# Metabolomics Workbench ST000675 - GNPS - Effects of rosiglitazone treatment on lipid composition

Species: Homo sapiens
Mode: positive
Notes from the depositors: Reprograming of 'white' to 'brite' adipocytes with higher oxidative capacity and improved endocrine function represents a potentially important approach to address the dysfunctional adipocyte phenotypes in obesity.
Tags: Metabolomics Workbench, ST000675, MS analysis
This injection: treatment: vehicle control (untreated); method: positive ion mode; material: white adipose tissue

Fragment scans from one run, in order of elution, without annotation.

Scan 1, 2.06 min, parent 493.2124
strong (>30%): 433.154 377.090
medium (5-30%): 335.176 321.030 279.114 271.204 223.050 215.141
weak (<5%): 297.122 281.132 243.174 241.063 213.163 205.045 159.079

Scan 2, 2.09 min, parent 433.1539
strong (>30%): 433.152
medium (5-30%): 377.087 335.185 335.171 321.029 223.050 147.114
weak (<5%): 347.075 279.115 271.202 245.014 244.998 215.141 213.168 205.040 195.054 193.040 175.012 159.085 147.019 91.057 57.070

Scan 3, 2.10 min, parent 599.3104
strong (>30%): 599.310 531.268
medium (5-30%): 582.263 539.303 495.202 477.146 451.169 397.192 119.087 69.047
weak (<5%): 582.239 411.180 307.128 263.124 135.078 133.065 111.092

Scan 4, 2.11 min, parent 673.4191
strong (>30%): 143.154
medium (5-30%): 460.278 459.278 177.108 143.116
weak (<5%): 613.124 177.113 133.082 89.061

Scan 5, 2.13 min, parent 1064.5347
strong (>30%): 576.330
medium (5-30%): 1064.537 1047.708 556.258 531.276
weak (<5%): 531.243 397.207 119.088

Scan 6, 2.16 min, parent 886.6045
strong (>30%): 886.603 869.589
medium (5-30%): 554.257 356.289 355.281 309.278
weak (<5%): 826.509 826.460 631.429 630.254 554.285 553.254 239.148 177.113

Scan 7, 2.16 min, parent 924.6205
strong (>30%): 924.623 866.602 864.569 394.351 377.323 195.121
medium (5-30%): 864.620 554.290 553.259 394.381 301.214

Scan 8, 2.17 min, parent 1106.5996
strong (>30%): 576.325 531.274

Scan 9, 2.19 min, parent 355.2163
strong (>30%): 295.194
medium (5-30%): 355.218
weak (<5%): 313.206

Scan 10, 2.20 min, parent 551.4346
strong (>30%): 551.433 534.285 295.194
medium (5-30%): 414.183 399.208 387.130 237.156 133.066 120.088 119.087
weak (<5%): 491.286 431.135 400.208 279.120 263.135 238.174 175.058 121.093

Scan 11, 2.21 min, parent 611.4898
strong (>30%): 551.442 295.195
weak (<5%): 553.268 355.205 355.077 313.199

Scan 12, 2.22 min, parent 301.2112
strong (>30%): 301.213
medium (5-30%): 180.980
weak (<5%): 258.993 241.041 188.995 132.937

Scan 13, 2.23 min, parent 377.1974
strong (>30%): 377.199 256.965
medium (5-30%): 321.030 295.202 294.172 274.982 172.930 98.975

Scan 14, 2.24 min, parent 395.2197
strong (>30%): 395.223 377.193 353.947 335.187 295.188 133.059 127.001
medium (5-30%): 335.204 313.172 59.063

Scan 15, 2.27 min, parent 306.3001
strong (>30%): 306.298 289.272 107.072 89.061
medium (5-30%): 219.170 113.060 88.114
weak (<5%): 271.159 271.122 222.086 205.099 201.999 197.124 181.105 165.130 165.108 137.094 85.102 71.088 57.073

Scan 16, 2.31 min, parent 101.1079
strong (>30%): 101.110 59.064
medium (5-30%): 84.093 60.049 59.071 55.057
weak (<5%): 56.061

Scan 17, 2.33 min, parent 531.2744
strong (>30%): 531.271 119.086
medium (5-30%): 411.178 397.202 263.127 133.065
weak (<5%): 307.113 279.125 243.101 235.147 157.106 135.078 115.060 91.055

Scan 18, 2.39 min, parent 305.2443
strong (>30%): 305.248
weak (<5%): 222.110 98.975 88.115

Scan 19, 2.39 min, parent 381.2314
strong (>30%): 321.209
medium (5-30%): 381.229
weak (<5%): 339.226 195.119

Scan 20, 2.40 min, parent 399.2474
strong (>30%): 399.246
medium (5-30%): 299.185 299.159 212.141 199.065 180.979 57.076
weak (<5%): 225.098 121.104 101.101

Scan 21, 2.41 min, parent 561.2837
strong (>30%): 561.288
medium (5-30%): 479.200 59.064
weak (<5%): 441.153

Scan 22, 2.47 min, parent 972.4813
strong (>30%): 637.301
medium (5-30%): 972.476 654.329 581.240
weak (<5%): 525.180

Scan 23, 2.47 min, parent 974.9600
strong (>30%): 974.955 659.282 637.303
medium (5-30%): 654.333 639.302 638.305 581.241
weak (<5%): 966.454 660.285 656.345 656.324 655.323 640.310 584.237 583.242 582.251 525.176

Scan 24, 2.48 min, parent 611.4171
strong (>30%): 611.415
weak (<5%): 356.058

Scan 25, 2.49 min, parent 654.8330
strong (>30%): 637.303 581.242
medium (5-30%): 638.310 525.180 393.087 337.024
weak (<5%): 582.247 469.117

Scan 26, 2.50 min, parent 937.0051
strong (>30%): 654.327 637.301 583.378
medium (5-30%): 581.229 219.172
weak (<5%): 937.005 581.273 219.186

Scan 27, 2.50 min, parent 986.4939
strong (>30%): 986.492 682.364 637.307
medium (5-30%): 654.328 581.239
weak (<5%): 675.269 675.245 660.305 660.267 659.299 659.281 654.363

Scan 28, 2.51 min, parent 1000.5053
strong (>30%): 710.393 682.363
medium (5-30%): 659.302 654.320 637.305

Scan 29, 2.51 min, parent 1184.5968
strong (>30%): 1184.595 531.272
medium (5-30%): 548.302
weak (<5%): 637.312 411.178 397.201 119.086

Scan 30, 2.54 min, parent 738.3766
strong (>30%): 637.305 581.242 102.129
medium (5-30%): 659.282 525.176 102.093
weak (<5%): 393.087 337.024 101.110 100.113

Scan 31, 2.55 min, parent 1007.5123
strong (>30%): 1007.519 724.409 637.305
medium (5-30%): 947.495 695.360 659.279 654.328 581.241
weak (<5%): 982.413 719.239 718.231 696.374 638.313 525.192 88.114

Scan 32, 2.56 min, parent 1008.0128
strong (>30%): 1008.016 725.418 724.408 638.306 637.308
medium (5-30%): 659.288 655.339 654.329 582.240 581.241 88.114
weak (<5%): 719.233 718.251 717.240 695.359 682.360 526.179 525.181 369.308

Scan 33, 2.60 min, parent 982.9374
strong (>30%): 982.951 675.256 637.311
medium (5-30%): 659.306 659.285 654.343 654.322 639.318 581.232 525.166
weak (<5%): 655.333 637.265

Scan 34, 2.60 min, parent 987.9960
strong (>30%): 987.993 684.360 683.368 682.358 639.302 638.301 637.300
medium (5-30%): 685.373 684.382 661.294 660.289 659.286 656.342 655.347 655.332 654.333 640.324 639.334 582.250 581.253 526.177 525.184

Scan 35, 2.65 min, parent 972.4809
strong (>30%): 972.478 637.304
medium (5-30%): 660.293 659.292 654.333 581.238 554.251
weak (<5%): 912.372 911.425 553.261 525.173 336.121 335.131

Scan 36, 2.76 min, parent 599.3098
strong (>30%): 599.316 531.274
medium (5-30%): 411.186 307.108 263.125 133.069 119.085 69.048
weak (<5%): 539.251 537.196 467.119 235.151

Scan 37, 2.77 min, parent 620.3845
strong (>30%): 620.381 433.156
medium (5-30%): 533.286 377.086 88.113
weak (<5%): 525.216 89.118

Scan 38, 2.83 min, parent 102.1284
strong (>30%): 102.129 60.048
medium (5-30%): 60.085 58.069
weak (<5%): 74.099

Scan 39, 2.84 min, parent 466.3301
strong (>30%): 466.332
medium (5-30%): 448.320 312.329 294.315
weak (<5%): 449.202 449.130 448.301 431.089 423.302 406.219 406.061 404.061 392.299 301.946 223.065 155.011

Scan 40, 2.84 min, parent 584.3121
strong (>30%): 584.311 539.256
medium (5-30%): 483.190 231.078 175.015 159.080
weak (<5%): 253.122 131.085 107.050

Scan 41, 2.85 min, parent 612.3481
strong (>30%): 612.343
medium (5-30%): 487.065 357.063 74.098
weak (<5%): 553.264 483.187 445.992 356.081 355.086 355.074 221.083 159.076

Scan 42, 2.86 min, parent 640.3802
strong (>30%): 102.128
medium (5-30%): 623.474 583.211 578.094 528.170 159.076

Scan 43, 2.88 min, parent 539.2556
strong (>30%): 539.256
medium (5-30%): 483.180 175.020 159.085 159.072 131.088
weak (<5%): 144.064 107.055

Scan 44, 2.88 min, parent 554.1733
strong (>30%): 371.101 355.069 266.999 223.062
medium (5-30%): 537.157 519.134 371.133 341.024 297.090 281.053 207.034
weak (<5%): 297.069

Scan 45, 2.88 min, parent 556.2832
strong (>30%): 539.251
medium (5-30%): 556.275 373.099 371.093 357.067 355.071 283.047 231.084 223.062 159.081 131.082
weak (<5%): 521.120 372.111 371.120 356.072 282.051 268.998 266.997 225.057 208.029 207.038 175.016

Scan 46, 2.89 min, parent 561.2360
strong (>30%): 561.235 561.124
medium (5-30%): 561.334 561.270 561.188 561.153

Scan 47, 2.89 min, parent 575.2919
strong (>30%): 433.155
medium (5-30%): 575.300 377.087 335.175 321.030 279.113 271.208
weak (<5%): 377.099 321.045 223.054 215.145

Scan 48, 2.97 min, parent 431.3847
strong (>30%): 431.388
medium (5-30%): 371.065 244.194 228.208 173.141
weak (<5%): 244.185 191.139 93.072

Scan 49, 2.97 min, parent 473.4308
strong (>30%): 473.428 88.112 59.063
medium (5-30%): 413.280 413.268

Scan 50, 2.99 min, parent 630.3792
strong (>30%): 630.380 531.271
medium (5-30%): 411.166 397.190 263.124 119.087 100.111
weak (<5%): 83.086

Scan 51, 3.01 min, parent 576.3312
strong (>30%): 576.330 531.269
medium (5-30%): 411.183 397.203 307.120 263.128 133.065 119.087
weak (<5%): 235.146 135.083

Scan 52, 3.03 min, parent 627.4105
strong (>30%): 627.408 219.175
medium (5-30%): 505.176 505.164 97.078
weak (<5%): 59.059

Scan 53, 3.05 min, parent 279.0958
strong (>30%): 201.048 159.033 158.998 149.021 98.976
medium (5-30%): 219.089 219.057 219.015 205.080 177.005 173.050 171.035 54.989

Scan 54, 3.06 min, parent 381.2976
strong (>30%): 381.299
medium (5-30%): 340.204 323.222 208.181

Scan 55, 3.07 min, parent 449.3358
strong (>30%): 389.260 367.274
medium (5-30%): 315.218
weak (<5%): 104.999 59.063

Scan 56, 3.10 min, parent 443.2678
strong (>30%): 443.265 383.247 323.227 309.215
medium (5-30%): 383.279 341.226

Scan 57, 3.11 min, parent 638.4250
strong (>30%): 638.431 621.309 582.247
medium (5-30%): 593.372 582.271 526.188 337.026 294.162 59.064
weak (<5%): 553.256 525.171 59.069

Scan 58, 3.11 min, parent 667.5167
strong (>30%): 667.516
medium (5-30%): 607.503 383.253 323.227 309.212
weak (<5%): 607.395 383.229 341.240 327.235 327.214

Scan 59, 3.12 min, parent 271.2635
strong (>30%): 271.263
medium (5-30%): 187.144 71.088
weak (<5%): 170.092 142.084 81.067 57.077

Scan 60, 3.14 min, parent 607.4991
strong (>30%): 607.507 323.227
medium (5-30%): 487.233 341.239

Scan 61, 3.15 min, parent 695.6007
strong (>30%): 351.308
medium (5-30%): 695.600 580.542 350.309

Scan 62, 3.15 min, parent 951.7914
strong (>30%): 667.513
medium (5-30%): 951.797 891.792 607.500 323.221 309.212
weak (<5%): 891.750 604.374

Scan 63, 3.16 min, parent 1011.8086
strong (>30%): 1011.808 667.520
medium (5-30%): 951.680 727.541 309.209
weak (<5%): 667.469 653.482 401.253 383.246
